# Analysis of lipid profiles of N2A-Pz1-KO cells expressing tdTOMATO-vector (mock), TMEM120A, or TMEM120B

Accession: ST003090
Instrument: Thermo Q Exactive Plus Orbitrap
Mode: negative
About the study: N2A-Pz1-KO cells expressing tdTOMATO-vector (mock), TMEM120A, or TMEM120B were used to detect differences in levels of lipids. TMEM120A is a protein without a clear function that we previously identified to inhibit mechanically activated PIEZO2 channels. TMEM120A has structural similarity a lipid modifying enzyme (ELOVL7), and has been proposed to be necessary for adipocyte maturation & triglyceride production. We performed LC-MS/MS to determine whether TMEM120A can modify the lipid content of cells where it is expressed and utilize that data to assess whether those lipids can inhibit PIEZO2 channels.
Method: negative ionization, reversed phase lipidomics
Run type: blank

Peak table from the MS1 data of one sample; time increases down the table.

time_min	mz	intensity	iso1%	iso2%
21.50	230.869	1.7e4	-	-
21.50	209.079	1.7e4	-	-
21.51	532.048	2.7e4	-	-
21.51	289.998	2.4e4	-	-
21.51	695.052	2.3e4	-	-
21.51	644.960	2.3e4	-	-
21.51	510.289	2.1e4	-	-
21.51	432.050	2.0e4	-	-
21.52	239.129	5.6e4	-	-
21.52	591.978	2.8e4	-	-
21.52	382.130	2.0e4	-	-
21.52	285.950	1.7e4	-	-
21.53	430.969	2.0e4	-	-
21.54	649.953	2.4e4	-	-
21.54	294.950	2.0e4	-	-
21.55	509.286	6.1e4	-	-
21.55	239.129	5.6e4	-	-
21.55	243.124	2.3e4	-	-
21.55	216.956	2.1e4	-	-
21.55	341.269	1.9e4	-	-
21.56	264.160	2.2e4	-	-
21.56	316.059	2.1e4	-	-
21.57	285.083	2.3e4	-	-
21.57	204.026	2.2e4	-	-
21.57	422.937	2.1e4	-	-
21.57	430.946	2.1e4	-	-
21.57	261.003	1.8e4	-	-
21.58	233.043	2.4e4	-	-
21.58	473.282	2.5e4	-	-
21.58	267.160	1.9e4	-	-
21.58	243.196	1.8e4	-	-
21.58	314.978	1.7e4	-	-
21.58	407.007	1.7e4	-	-
21.59	595.922	4.0e4	-	-
21.59	541.338	1.9e4	-	-
21.59	537.016	1.7e4	-	-
21.60	475.174	3.5e4	-	-
21.60	256.978	2.7e4	-	-
21.60	258.931	2.2e4	-	-
21.60	498.170	2.1e4	-	-
21.60	254.221	2.0e4	-	-
21.60	453.019	2.0e4	-	-
21.60	229.181	1.9e4	-	-
21.60	281.982	1.8e4	-	-
21.60	286.202	1.7e4	-	-
21.61	253.106	2.4e4	-	-
21.61	377.269	2.2e4	-	-
21.62	503.206	2.2e4	-	-
21.62	300.973	2.0e4	-	-
21.62	257.176	1.9e4	-	-
21.62	229.108	1.9e4	-	-
21.62	369.301	1.8e4	-	-
21.62	230.869	1.8e4	-	-
21.63	239.096	5.2e4	-	-
21.63	313.061	2.5e4	-	-
21.63	253.145	2.2e4	-	-
21.63	397.332	2.2e4	-	-
21.63	213.015	2.1e4	-	-
21.64	219.006	5.4e4	-	-
21.64	508.997	2.4e4	-	-
21.64	365.236	1.8e4	-	-
21.64	225.074	1.8e4	-	-
21.64	368.361	1.8e4	-	-
21.64	340.987	3.2e4	-	-
21.64	645.261	2.2e4	-	-
21.64	373.275	2.0e4	-	-
21.64	299.149	1.7e4	-	-
21.65	239.129	5.4e4	-	-
21.65	257.947	1.8e4	-	-
21.66	285.271	7.7e4	-	-
21.66	344.991	5.9e4	-	-
21.66	313.238	2.2e4	-	-
21.66	265.039	2.0e4	-	-
21.66	475.030	1.9e4	-	-
21.66	418.325	1.7e4	-	-
21.67	394.976	2.3e4	-	-
21.67	510.289	2.0e4	-	-
21.67	289.902	1.8e4	-	-
21.68	258.984	4.1e4	-	-
21.68	373.991	2.5e4	-	-
21.68	290.985	2.2e4	-	-
21.68	438.000	2.1e4	-	-
21.68	484.953	2.0e4	-	-
21.68	293.982	2.0e4	-	-
21.69	341.092	6.7e4	-	-
21.69	496.972	3.2e4	-	-
21.70	306.972	3.3e4	-	-
21.70	563.258	3.2e4	-	-
21.70	353.342	2.8e4	-	-
21.70	205.039	2.7e4	-	-
21.70	227.093	1.9e4	-	-
21.71	573.073	2.1e4	-	-
21.71	257.004	1.8e4	-	-
21.71	239.129	6.5e4	-	-
21.71	314.060	2.2e4	-	-
21.72	205.037	4.9e4	-	-
21.72	367.029	2.9e4	-	-
21.72	425.276	2.5e4	-	-
21.72	611.277	2.1e4	-	-
21.73	591.289	2.6e4	-	-
21.73	253.106	2.5e4	-	-
21.74	378.994	1.9e4	-	-
21.74	264.161	1.8e4	-	-
21.75	257.240	6.8e4	-	-
21.76	286.003	3.9e4	-	-
21.76	293.028	2.1e4	-	-
21.76	467.303	2.1e4	-	-
21.76	201.077	1.8e4	-	-
21.77	315.181	1.8e4	-	-
21.77	418.325	1.7e4	-	-
21.77	453.019	2.5e4	-	-
21.77	254.221	2.0e4	-	-
21.78	287.040	2.2e4	-	-
21.79	316.979	6.1e4	-	-
21.79	313.078	1.7e4	-	-
21.80	343.051	3.9e4	-	-
21.80	243.160	2.3e4	-	-
21.80	708.896	1.9e4	-	-
21.80	571.990	1.7e4	-	-
21.81	579.393	2.5e4	-	-
21.81	314.978	1.8e4	-	-
21.82	304.971	2.3e4	-	-
21.82	238.969	2.2e4	-	-
21.82	310.972	1.9e4	-	-
21.82	422.937	1.7e4	-	-
21.83	239.095	5.4e4	-	-
21.83	408.190	2.4e4	-	-
21.83	416.022	2.2e4	-	-
21.83	512.061	2.1e4	-	-
21.83	238.988	1.9e4	-	-
21.83	342.128	1.8e4	-	-
21.83	432.029	4.9e4	-	-
21.83	312.299	2.2e4	-	-
21.83	299.149	1.7e4	-	-
21.83	293.982	1.7e4	-	-
21.84	285.950	2.5e4	-	-
21.84	289.013	2.5e4	-	-
21.84	341.270	2.0e4	-	-
21.84	341.129	1.9e4	-	-
21.84	213.015	1.9e4	-	-
21.84	426.000	1.8e4	-	-
21.84	649.953	1.8e4	-	-
21.85	343.909	3.0e4	-	-
21.85	453.020	2.1e4	-	-
21.85	227.129	1.7e4	-	-
21.86	363.985	1.8e4	-	-
21.86	430.946	1.8e4	-	-
21.87	289.902	2.2e4	-	-
21.87	394.976	2.0e4	-	-
21.87	531.469	2.0e4	-	-
21.87	223.134	1.8e4	-	-
21.87	303.972	1.8e4	-	-
21.87	257.176	1.7e4	-	-
21.88	427.047	6.4e4	-	-
21.88	509.975	5.0e4	-	-
21.88	201.150	2.3e4	-	-
21.88	241.145	2.2e4	-	-
21.88	651.019	2.2e4	-	-
21.88	467.303	2.0e4	-	-
21.89	257.240	7.7e4	-	-
21.89	397.244	2.6e4	-	-
21.89	407.060	2.5e4	-	-
21.89	473.282	2.2e4	-	-
21.89	591.053	1.8e4	-	-
21.89	405.223	1.8e4	-	-
21.89	204.026	1.8e4	-	-
21.90	294.950	1.7e4	-	-
21.90	208.011	1.7e4	-	-
21.90	321.924	2.0e4	-	-
21.90	235.979	1.8e4	-	-
21.91	211.064	3.6e4	-	-
21.91	428.286	2.6e4	-	-
21.91	216.956	2.1e4	-	-
21.91	215.165	1.9e4	-	-
21.91	239.970	1.8e4	-	-
21.92	239.096	4.5e4	-	-
21.92	423.915	3.2e4	-	-
21.92	313.078	1.8e4	-	-
21.93	204.000	5.6e4	-	-
21.93	480.326	2.2e4	-	-
21.93	348.018	2.1e4	-	-
21.93	309.001	1.9e4	-	-
21.93	344.127	1.8e4	-	-
21.93	293.028	1.8e4	-	-
21.94	485.004	2.3e4	-	-
21.94	408.190	2.2e4	-	-
21.94	264.045	2.0e4	-	-
21.95	262.988	4.7e4	-	-
21.96	263.950	2.2e4	-	-
21.96	651.985	2.0e4	-	-
21.96	259.119	1.8e4	-	-
21.96	239.129	4.6e4	-	-
21.96	261.003	1.9e4	-	-
21.96	209.079	1.9e4	-	-
21.96	287.040	1.8e4	-	-
21.97	260.981	1.8e4	-	-
21.97	343.997	1.8e4	-	-
21.98	482.258	1.9e4	-	-
21.99	248.080	3.1e4	-	-
22.00	338.937	4.9e4	-	-
22.00	368.006	3.4e4	-	-
22.00	213.077	2.0e4	-	-
22.01	420.940	3.9e4	-	-
22.01	474.978	3.6e4	-	-
22.01	591.978	2.5e4	-	-
22.01	213.014	2.3e4	-	-
22.02	501.242	6.5e4	-	-
22.02	534.019	6.8e4	-	-
22.02	426.994	4.5e4	-	-
22.02	365.236	2.3e4	-	-
22.02	787.926	1.7e4	-	-
22.03	498.170	6.0e4	-	-
22.04	507.000	7.2e4	-	-
22.04	529.273	5.3e4	-	-
22.04	616.023	4.5e4	-	-
22.04	593.060	4.5e4	-	-
22.04	584.272	4.1e4	-	-
22.04	258.931	2.8e4	-	-
22.05	509.050	3.7e4	-	-
22.05	450.009	2.6e4	-	-
22.05	598.287	2.0e4	-	-
22.06	447.959	7.0e4	-	-
22.06	529.962	3.7e4	-	-
22.06	499.163	2.2e4	-	-
22.06	433.943	1.8e4	-	-
22.06	515.946	1.8e4	-	-
22.06	438.000	1.8e4	-	-
22.07	508.997	2.8e4	-	-
22.07	753.012	2.7e4	-	-
22.07	568.976	2.1e4	-	-
22.07	377.085	1.8e4	-	-
22.08	340.934	3.1e4	-	-
22.08	675.065	3.0e4	-	-
22.08	449.956	2.5e4	-	-
22.08	484.155	2.1e4	-	-
22.08	351.940	2.0e4	-	-
22.08	215.129	1.7e4	-	-
22.09	271.020	7.1e4	-	-
22.09	429.054	6.3e4	-	-
22.09	611.966	3.2e4	-	-
22.09	410.981	2.5e4	-	-
22.09	520.003	2.1e4	-	-
22.09	584.946	1.8e4	-	-
22.09	589.003	5.5e4	-	-
22.09	601.152	4.6e4	-	-
22.09	422.937	2.7e4	-	-
22.09	574.988	2.6e4	-	-
22.09	269.088	2.5e4	-	-
22.09	656.991	2.3e4	-	-
22.09	673.983	1.9e4	-	-
22.09	400.977	1.7e4	-	-
22.10	737.040	1.9e4	-	-
22.10	260.999	1.9e4	-	-
22.10	201.958	1.8e4	-	-
22.11	698.027	3.0e4	-	-
22.11	281.982	2.9e4	-	-
22.11	275.040	2.2e4	-	-
22.11	738.995	1.9e4	-	-
22.11	268.960	1.9e4	-	-
22.11	286.969	1.8e4	-	-
22.11	757.069	1.8e4	-	-
22.12	621.994	4.4e4	-	-
22.12	671.006	3.8e4	-	-
22.12	344.979	2.3e4	-	-
22.12	502.943	2.3e4	-	-
22.12	511.183	2.3e4	-	-
22.12	835.015	2.2e4	-	-
22.12	693.281	2.0e4	-	-
22.12	416.022	1.7e4	-	-
22.13	583.245	3.3e4	-	-
22.13	429.054	3.0e4	-	-
22.13	432.966	2.9e4	-	-
22.13	422.990	2.5e4	-	-
22.13	596.972	2.5e4	-	-
22.13	611.277	2.3e4	-	-
22.13	315.229	2.0e4	-	-
22.14	430.969	7.8e4	-	-
22.14	375.985	6.2e4	-	-
22.14	483.151	5.0e4	-	-
22.14	800.018	3.6e4	-	-
22.14	749.025	2.7e4	-	-
22.14	505.133	2.7e4	-	-
22.14	665.248	2.3e4	-	-
22.14	239.970	2.3e4	-	-
22.14	682.040	2.2e4	-	-
22.15	457.988	6.5e4	-	-
22.15	594.975	6.5e4	-	-
22.15	763.041	6.3e4	-	-
22.15	350.963	3.2e4	-	-
22.15	527.991	3.0e4	-	-
22.15	345.281	2.5e4	-	-
22.15	514.969	2.3e4	-	-
22.15	580.960	2.0e4	-	-
22.15	498.956	2.0e4	-	-
22.15	512.972	7.6e4	-	-
22.15	528.984	6.5e4	-	-
22.15	266.963	5.6e4	-	-
22.15	703.998	4.4e4	-	-
22.15	778.060	3.8e4	-	-
22.15	840.989	3.1e4	-	-
22.15	600.035	2.5e4	-	-
22.15	655.036	2.5e4	-	-
22.15	221.004	2.1e4	-	-
22.15	404.104	1.9e4	-	-
22.16	681.037	7.4e4	-	-
22.16	227.054	6.2e4	-	-
22.16	431.337	6.2e4	-	-
22.16	539.991	5.8e4	-	-
22.16	266.026	4.6e4	-	-
22.16	512.035	4.5e4	-	-
22.16	941.065	2.9e4	-	-
22.16	845.045	2.8e4	-	-
22.16	217.042	2.6e4	-	-
22.16	486.973	2.3e4	-	-
22.16	679.030	2.0e4	-	-
22.17	676.980	5.8e4	-	-
22.17	825.015	4.2e4	-	-
22.17	213.015	3.6e4	-	-
22.17	594.037	2.9e4	-	-
22.17	354.026	2.5e4	-	-
22.18	610.988	4.8e4	-	-
22.18	289.049	4.6e4	-	-
22.18	624.965	3.3e4	-	-
22.18	650.979	2.2e4	-	-
22.18	637.013	2.1e4	-	-
22.18	1043.053	2.0e4	-	-
22.18	430.340	2.0e4	-	-
22.19	718.014	6.6e4	-	-
22.19	398.982	3.7e4	-	-
22.19	396.982	3.3e4	-	-
22.19	293.982	3.3e4	-	-
22.19	239.129	3.2e4	-	-
22.19	937.006	3.0e4	-	-
22.19	309.001	2.4e4	-	-
22.19	380.953	2.2e4	-	-
22.19	933.018	2.1e4	-	-
22.19	241.069	2.1e4	-	-
22.19	261.003	2.1e4	-	-
22.19	283.080	2.1e4	-	-
22.19	590.988	1.8e4	-	-
22.19	436.030	1.7e4	-	-
22.19	537.997	1.7e4	-	-
22.20	851.017	4.2e4	-	-
22.20	696.056	4.1e4	-	-
22.20	465.016	4.0e4	-	-
22.20	351.016	3.5e4	-	-
22.20	711.026	3.5e4	-	-
22.20	629.022	3.3e4	-	-
22.20	423.112	3.1e4	-	-
22.20	774.996	3.0e4	-	-
22.20	662.963	3.0e4	-	-
22.20	594.023	2.6e4	-	-
22.20	786.002	2.6e4	-	-
22.20	455.994	2.5e4	-	-
22.20	292.041	2.2e4	-	-
22.20	693.970	2.2e4	-	-
22.20	317.250	2.2e4	-	-
22.20	524.004	2.1e4	-	-
22.20	427.019	2.0e4	-	-
22.20	305.192	1.8e4	-	-
22.21	769.013	6.8e4	-	-
22.21	859.060	5.1e4	-	-
22.21	758.984	4.5e4	-	-
22.21	404.984	4.1e4	-	-
22.21	547.018	3.9e4	-	-
22.21	445.988	3.4e4	-	-
22.21	480.985	3.3e4	-	-
22.21	788.973	2.4e4	-	-
22.21	207.046	2.4e4	-	-
22.21	620.978	2.3e4	-	-
22.21	562.988	2.0e4	-	-
22.22	743.011	6.6e4	-	-
22.22	348.029	6.2e4	-	-
22.22	947.036	5.3e4	45	-
22.22	565.136	4.8e4	-	-
22.22	371.052	4.1e4	-	-
22.22	542.961	3.9e4	-	-
22.22	246.038	3.8e4	-	-
22.22	567.027	3.4e4	-	-
22.22	881.006	3.3e4	-	-
22.22	1029.038	2.5e4	-	-
22.22	535.058	2.4e4	-	-
22.22	319.002	2.3e4	-	-
22.22	647.139	2.0e4	-	-
22.22	773.000	6.9e4	-	-
22.22	210.038	5.0e4	-	-
22.22	343.994	4.6e4	-	-
22.22	977.026	4.3e4	-	-
22.22	706.969	3.8e4	-	-
22.22	314.978	3.4e4	-	-
22.22	612.043	3.2e4	-	-
22.22	676.028	3.0e4	-	-
22.22	212.090	2.9e4	-	-
22.22	499.039	2.8e4	-	-
22.22	487.977	2.8e4	-	-
22.22	293.012	2.7e4	-	-
22.22	538.974	2.4e4	-	-
22.22	651.983	2.2e4	-	-
22.22	922.991	2.1e4	-	-
22.22	200.973	1.9e4	-	-
